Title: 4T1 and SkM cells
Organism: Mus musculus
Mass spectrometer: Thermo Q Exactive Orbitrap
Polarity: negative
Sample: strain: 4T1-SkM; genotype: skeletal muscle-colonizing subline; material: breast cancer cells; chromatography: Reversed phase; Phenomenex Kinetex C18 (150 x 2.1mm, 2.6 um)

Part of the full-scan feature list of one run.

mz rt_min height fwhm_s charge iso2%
188.057 3.48 7.7e3 22 - -
197.057 3.48 7.5e3 13 - -
134.071 3.48 7.2e3 10 - -
200.057 3.48 6.9e3 21 - -
150.030 3.48 6.5e3 14 - -
134.059 3.48 6.5e3 8 - -
171.030 3.48 6.5e3 13 - -
195.042 3.48 6.4e3 13 - -
183.042 3.48 5.7e3 11 - -
136.014 3.48 5.7e3 9 - -
79.029 3.48 4.9e3 11 - -
98.035 3.48 4.8e3 9 - -
135.019 3.48 4.6e3 6 - -
313.165 3.48 4.6e3 30 - -
79.016 3.48 4.1e3 6 - -
176.057 3.48 4.1e3 13 - -
279.233 3.48 3.9e3 25 - -
229.066 3.48 3.0e3 4 - -
133.991 3.49 1.3e4 47 - -
150.886 3.49 4.3e3 13 - -
513.359 3.50 6.0e3 19 - -
100.998 3.50 5.1e3 6 - -
861.550 3.50 4.2e3 6 - -
793.579 3.50 3.7e3 4 - -
150.001 3.50 3.4e3 3 - -
704.569 3.50 3.0e3 2 - -
125.899 3.50 9.6e3 6 - -
207.012 3.50 7.1e3 46 - -
108.901 3.50 5.9e3 25 - -
208.105 3.50 5.0e3 12 - -
522.392 3.50 3.7e3 10 - -
598.370 3.50 3.7e3 14 - -
80.915 3.51 4.1e3 12 - -
98.011 3.52 7.2e3 6 - -
67.029 3.52 5.0e3 17 - -
147.030 3.53 3.8e4 5 - -
155.035 3.53 2.6e4 5 - -
143.035 3.53 1.5e4 5 - -
168.031 3.53 9.4e3 6 - -
167.035 3.53 7.7e3 6 - -
140.024 3.53 7.6e3 6 - -
158.035 3.53 6.7e3 4 - -
198.041 3.53 5.4e3 4 - -
183.042 3.53 5.4e3 4 - -
169.038 3.53 5.2e3 4 - -
181.051 3.53 4.8e3 4 - -
185.046 3.53 4.3e3 4 - -
132.030 3.53 3.6e3 4 - -
450.296 3.54 3.4e3 12 - -
590.339 3.54 2.8e3 3 - -
93.008 3.55 2.7e4 5 - -
135.019 3.55 5.2e3 4 - -
479.224 3.55 4.4e3 4 - -
300.100 3.55 4.4e3 7 - -
130.040 3.56 9.9e4 7 - -
171.067 3.56 3.7e4 8 - -
117.019 3.56 2.1e4 3 - -
205.072 3.56 1.1e4 12 - -
212.094 3.56 1.0e4 12 - -
142.040 3.56 9.3e3 15 - -
108.038 3.56 8.9e3 5 - -
148.062 3.56 8.7e3 10 - -
191.057 3.56 8.5e3 13 - -
227.105 3.56 7.9e3 5 - -
133.039 3.56 6.4e3 14 - -
190.073 3.56 5.8e3 20 - -
121.059 3.56 5.6e3 3 - -
119.060 3.56 5.4e3 5 - -
158.054 3.56 5.3e3 4 - -
239.105 3.56 5.1e3 11 - -
353.200 3.56 4.8e3 7 - -
133.059 3.56 4.8e3 4 - -
129.032 3.56 4.8e3 5 - -
215.068 3.56 4.3e3 3 - -
586.532 3.56 3.6e3 2 - -
158.911 3.56 3.5e3 4 - -
189.058 3.56 2.9e3 4 - -
125.899 3.57 1.1e4 4 - -
241.574 3.57 6.9e3 4 - -
189.077 3.57 6.3e3 8 - -
157.015 3.57 5.7e3 4 - -
407.265 3.57 5.5e3 31 - -
134.059 3.57 5.5e3 6 - -
171.030 3.57 5.4e3 6 - -
93.027 3.57 5.0e3 9 - -
394.299 3.57 4.4e3 7 - -
122.024 3.57 3.8e3 4 - -
136.014 3.57 3.8e3 6 - -
157.991 3.57 3.7e3 7 - -
179.056 3.57 3.0e3 6 - -
142.943 3.57 2.8e3 5 - -
132.945 3.58 3.3e3 4 - -
287.080 3.58 3.3e3 5 - -
99.924 3.59 1.8e4 4 - -
249.077 3.59 8.6e3 4 - -
204.088 3.59 4.3e3 4 - -
171.011 3.60 3.1e3 3 - -
366.222 3.61 2.4e4 42 - -
617.482 3.61 1.6e4 21 - -
468.289 3.61 9.7e3 31 - -
437.304 3.61 5.0e3 19 - -
832.606 3.61 3.7e3 11 - -
248.080 3.62 9.1e4 5 2 -
341.174 3.62 8.3e4 25 1 39
677.550 3.62 4.9e4 13 1 41
593.373 3.62 2.9e4 45 1 15
443.242 3.62 2.7e4 27 1 35
393.296 3.62 1.5e4 35 - -
653.460 3.62 1.2e4 17 1 47
569.329 3.62 1.0e4 17 - -
591.321 3.62 7.5e3 10 - -
351.220 3.62 7.4e3 19 - -
395.293 3.62 5.7e3 28 - -
397.254 3.62 5.5e3 24 - -
157.871 3.62 5.2e3 3 - -
571.326 3.62 4.9e3 11 - -
187.006 3.62 4.6e3 17 - -
273.075 3.62 4.2e3 15 - -
110.898 3.62 4.2e3 25 - -
761.561 3.62 4.1e3 12 - -
445.372 3.62 3.7e3 5 - -
551.362 3.62 3.5e3 5 - -
313.115 3.62 3.5e3 8 - -
171.019 3.62 3.3e3 6 - -
180.989 3.62 3.2e3 3 - -
228.205 3.62 3.2e3 9 - -
224.803 3.62 2.8e3 4 - -
441.263 3.62 2.8e3 5 - -
755.527 3.63 6.3e3 13 1 -
561.438 3.63 4.0e3 13 - -
669.299 3.63 3.8e3 4 - -
671.350 3.63 2.9e3 7 - -
337.236 3.63 2.7e3 10 - -
701.595 3.63 5.8e4 22 1 16
425.185 3.63 1.6e4 22 1 -
461.349 3.63 1.1e4 33 1 -
197.076 3.63 1.0e4 21 - -
306.200 3.63 8.6e3 43 - -
547.422 3.63 7.4e3 12 - -
419.152 3.63 7.2e3 16 - -
570.331 3.63 6.3e3 20 - -
297.280 3.63 5.8e3 4 - -
806.583 3.63 4.5e3 5 - -
254.221 3.63 3.2e3 5 - -
748.522 3.63 3.1e3 5 - -
157.005 3.63 2.6e3 4 - -
99.924 3.64 2.3e4 3 - -
91.002 3.64 3.1e3 5 - -
166.993 3.64 2.8e3 4 - -
387.294 3.65 7.2e3 17 - -
344.173 3.65 5.2e3 25 - -
641.572 3.65 4.8e3 10 - -
145.051 3.66 1.0e5 5 - -
90.008 3.66 6.9e4 3 - -
104.024 3.66 3.2e4 3 - -
108.019 3.66 3.0e4 3 - -
147.030 3.66 2.8e4 4 - -
155.035 3.66 1.8e4 5 - -
68.013 3.66 1.6e4 4 - -
66.008 3.66 1.5e4 3 - -
82.028 3.66 1.4e4 7 - -
184.062 3.66 1.4e4 5 - -
105.044 3.66 1.4e4 7 - -
161.046 3.66 1.4e4 5 - -
96.055 3.66 9.5e3 6 - -
123.030 3.66 4.4e3 4 - -
135.019 3.66 4.2e3 2 - -
140.045 3.66 4.0e3 8 - -
152.883 3.66 3.8e3 15 - -
226.084 3.66 3.7e3 5 - -
198.041 3.66 3.4e3 4 - -
158.035 3.67 7.0e3 3 - -
167.035 3.67 6.6e3 3 - -
131.035 3.68 1.1e5 5 - -
170.046 3.68 1.9e4 4 - -
159.030 3.68 1.5e4 4 - -
156.031 3.68 1.5e4 6 - -
200.094 3.68 1.2e4 12 - -
168.031 3.68 9.2e3 3 - -
128.012 3.68 7.7e3 3 - -
367.215 3.68 7.6e3 44 - -
183.042 3.68 5.7e3 3 - -
134.054 3.68 5.4e3 3 - -
166.015 3.68 5.1e3 10 - -
137.046 3.68 4.3e3 10 - -
144.030 3.68 3.9e3 2 - -
183.030 3.68 3.8e3 3 - -
130.040 3.69 7.1e4 5 - -
172.062 3.69 3.0e4 5 - -
145.014 3.69 1.2e4 6 - -
223.020 3.69 8.5e3 19 - -
252.100 3.69 8.2e3 26 - -
403.342 3.69 7.3e3 3 - -
379.299 3.69 6.9e3 2 - -
201.957 3.69 4.6e3 29 - -
134.059 3.69 4.5e3 3 - -
223.125 3.69 4.0e3 17 - -
465.307 3.69 3.6e3 11 - -
114.935 3.69 1.7e4 47 - -
379.253 3.69 5.5e3 9 - -
116.962 3.69 4.3e3 6 - -
361.278 3.69 4.3e3 14 - -
405.304 3.69 4.2e3 9 - -
592.323 3.69 3.9e3 8 - -
283.192 3.69 3.8e3 6 - -
757.525 3.69 2.9e3 3 - -
393.278 3.69 2.3e3 9 - -
161.099 3.70 5.9e3 9 - -
445.372 3.70 4.2e3 3 - -
561.438 3.70 3.8e3 3 - -
669.299 3.70 3.3e3 3 - -
571.327 3.70 3.2e3 4 - -
160.937 3.71 9.0e3 8 - -
297.119 3.71 5.5e3 5 - -
267.233 3.71 3.9e3 12 - -
215.051 3.71 2.8e3 3 - -
371.138 3.73 5.4e3 9 - -
305.198 3.74 4.9e4 46 - -
248.080 3.74 3.9e4 3 - -
391.316 3.74 2.1e4 5 - -
365.164 3.74 1.2e4 21 - -
297.280 3.74 1.1e4 3 - -
618.485 3.74 7.9e3 13 - -
218.852 3.74 6.0e3 4 - -
595.422 3.74 4.6e3 21 - -
216.853 3.75 8.3e4 10 - -
687.579 3.75 3.3e4 6 1 -
223.798 3.75 2.5e4 6 - -
164.034 3.75 2.2e4 3 - -
221.800 3.75 1.8e4 7 - -
256.846 3.75 1.6e4 10 - -
876.507 3.75 1.3e4 3 1 -
298.943 3.75 1.2e4 5 - -
747.519 3.75 1.1e4 5 - -
244.985 3.75 9.3e3 2 - -
144.991 3.75 8.9e3 2 - -
107.922 3.75 8.6e3 4 - -
339.327 3.75 8.3e3 3 - -
79.956 3.75 8.2e3 16 - -
214.859 3.75 8.1e3 12 - -
365.342 3.75 6.8e3 3 - -
276.054 3.75 5.5e3 6 - -
153.021 3.75 5.5e3 10 - -
80.915 3.75 4.4e3 3 - -
139.998 3.75 4.3e3 4 - -
160.934 3.75 1.0e5 2 - -
275.055 3.75 8.0e4 22 - -
794.548 3.75 4.0e4 3 1 41
173.056 3.75 3.3e4 2 - -
146.045 3.75 3.2e4 2 - -
277.051 3.75 3.1e4 23 - -
102.018 3.75 2.3e4 2 - -
453.271 3.75 2.2e4 22 1 -
154.965 3.75 1.8e4 3 - -
201.087 3.75 1.7e4 3 - -
154.050 3.75 1.5e4 4 - -
152.985 3.75 1.5e4 2 - -
112.014 3.75 1.4e4 3 - -
161.934 3.75 1.3e4 3 - -
820.562 3.75 1.1e4 3 1 -
208.104 3.75 8.6e3 2 - -
171.040 3.75 8.4e3 2 - -
95.951 3.75 7.8e3 3 - -
142.014 3.75 7.3e3 7 - -
144.040 3.75 7.2e3 2 - -
768.532 3.75 6.7e3 3 - -
170.045 3.76 8.8e4 2 - -
130.956 3.76 8.8e4 3 - -
94.924 3.76 7.3e4 3 - -
830.592 3.76 6.5e4 3 1 -
174.040 3.76 5.5e4 2 - -
174.886 3.76 4.7e4 12 - -
778.561 3.76 4.5e4 3 1 20
132.953 3.76 4.2e4 3 - -
196.022 3.76 2.9e4 2 - -
387.115 3.76 2.6e4 2 - -
341.109 3.76 2.4e4 7 - -
161.913 3.76 2.3e4 3 - -
216.062 3.76 1.9e4 2 - -
130.050 3.76 1.8e4 3 - -
202.046 3.76 1.3e4 2 - -
856.606 3.76 1.1e4 2 - -
203.055 3.76 8.6e3 3 - -
201.906 3.76 7.9e3 4 - -
137.034 3.77 1.1e5 3 - -
844.608 3.77 7.5e4 3 1 22
104.953 3.77 7.3e4 3 - -
210.930 3.77 5.3e4 3 - -
131.034 3.77 4.7e4 4 - -
480.310 3.77 4.5e4 4 1 -
184.915 3.77 4.3e4 2 - -
155.990 3.77 4.3e4 2 - -
792.577 3.77 4.2e4 4 1 -
180.973 3.77 3.8e4 3 - -
286.912 3.77 3.1e4 2 - -
157.900 3.77 2.8e4 2 - -
119.946 3.77 2.3e4 2 - -
218.963 3.77 2.0e4 2 - -
401.130 3.77 1.9e4 6 - -
144.065 3.77 1.7e4 6 - -
217.046 3.77 1.6e4 2 - -
176.883 3.77 1.4e4 7 - -
201.076 3.77 1.4e4 4 - -
540.331 3.77 1.3e4 2 - -
536.381 3.77 1.1e4 3 - -
240.101 3.77 7.9e3 3 - -
142.974 3.78 8.8e4 3 - -
276.992 3.78 8.5e4 2 - -
155.873 3.78 7.1e4 2 - -
262.976 3.78 5.8e4 1 - -
168.989 3.78 5.3e4 5 - -
236.971 3.78 4.7e4 2 - -
157.871 3.78 4.3e4 2 - -
137.023 3.78 4.3e4 4 - -
145.923 3.78 4.1e4 2 - -
101.932 3.78 3.8e4 2 - -
221.958 3.78 3.4e4 2 - -
162.019 3.78 3.3e4 7 - -
212.979 3.78 3.2e4 4 - -
201.113 3.78 3.2e4 3 - -
177.967 3.78 2.8e4 2 - -
128.958 3.78 2.6e4 2 - -
220.960 3.78 2.5e4 2 - -
178.880 3.78 2.1e4 2 - -
105.959 3.78 2.0e4 3 - -
136.862 3.78 1.7e4 4 - -
114.055 3.78 1.5e4 7 - -
886.580 3.78 1.4e4 2 - -
870.623 3.78 1.1e4 3 - -
96.008 3.78 7.5e3 3 - -
148.990 3.78 1.0e5 2 - -
156.990 3.78 1.0e5 3 - -
235.973 3.78 9.4e4 2 - -
214.832 3.78 8.8e4 2 3 -
212.834 3.78 8.1e4 2 - -
132.867 3.78 7.3e4 4 - -
242.176 3.78 6.6e4 2 - -
99.924 3.78 6.2e4 6 - -
171.026 3.78 6.2e4 2 - -
114.018 3.78 5.8e4 4 - -
178.962 3.78 5.5e4 2 - -
134.864 3.78 5.3e4 2 - -
200.944 3.78 5.3e4 1 - -
131.070 3.78 5.3e4 3 - -
164.947 3.78 5.0e4 1 - -
154.918 3.78 4.7e4 1 - -
171.019 3.78 4.7e4 7 - -
150.986 3.78 4.0e4 2 - -
281.249 3.78 3.8e4 6 - -
171.946 3.78 3.6e4 1 - -
173.117 3.78 3.3e4 3 - -
346.056 3.78 2.5e4 6 - -
241.144 3.78 2.0e4 3 - -
103.955 3.78 1.9e4 2 - -
198.931 3.78 1.9e4 3 - -
155.962 3.78 1.8e4 2 - -
229.144 3.78 1.7e4 2 - -
554.347 3.78 1.7e4 2 - -
158.081 3.78 1.7e4 19 - -
111.007 3.78 1.4e4 3 - -
97.958 3.78 1.4e4 2 - -
142.943 3.78 1.3e4 3 - -
131.045 3.78 1.3e4 3 - -
160.910 3.78 1.0e4 3 - -
98.954 3.79 8.8e4 3 - -
154.927 3.79 8.1e4 4 - -
197.901 3.79 8.1e4 9 - -
580.362 3.79 7.3e4 3 1 -
216.918 3.79 7.2e4 3 - -
212.925 3.79 7.2e4 3 - -
205.867 3.79 6.2e4 2 - -
203.868 3.79 6.2e4 2 - -
142.981 3.79 6.1e4 3 - -
566.347 3.79 5.7e4 3 1 -
145.086 3.79 5.3e4 3 - -
147.945 3.79 5.2e4 3 - -
282.208 3.79 4.5e4 1 - -
85.006 3.79 4.4e4 2 - -
232.924 3.79 4.3e4 3 - -
234.920 3.79 4.2e4 3 - -
382.550 3.79 4.0e4 3 - -
161.044 3.79 3.7e4 17 - -
88.039 3.79 3.2e4 5 - -
131.016 3.79 3.0e4 3 - -
132.029 3.79 3.0e4 4 - -
89.940 3.79 2.7e4 3 - -
149.944 3.79 2.4e4 2 - -
164.963 3.79 2.2e4 2 - -
115.002 3.79 2.1e4 10 - -
199.133 3.79 2.1e4 3 - -
194.927 3.79 1.9e4 2 - -
236.878 3.79 1.9e4 2 - -
348.276 3.79 1.9e4 6 - -
138.969 3.79 1.8e4 6 - -
138.018 3.79 1.8e4 8 - -
240.945 3.79 1.7e4 3 - -
185.081 3.79 1.6e4 5 - -
129.018 3.79 1.4e4 14 - -
98.963 3.79 1.3e4 2 - -
156.066 3.79 1.1e4 3 - -
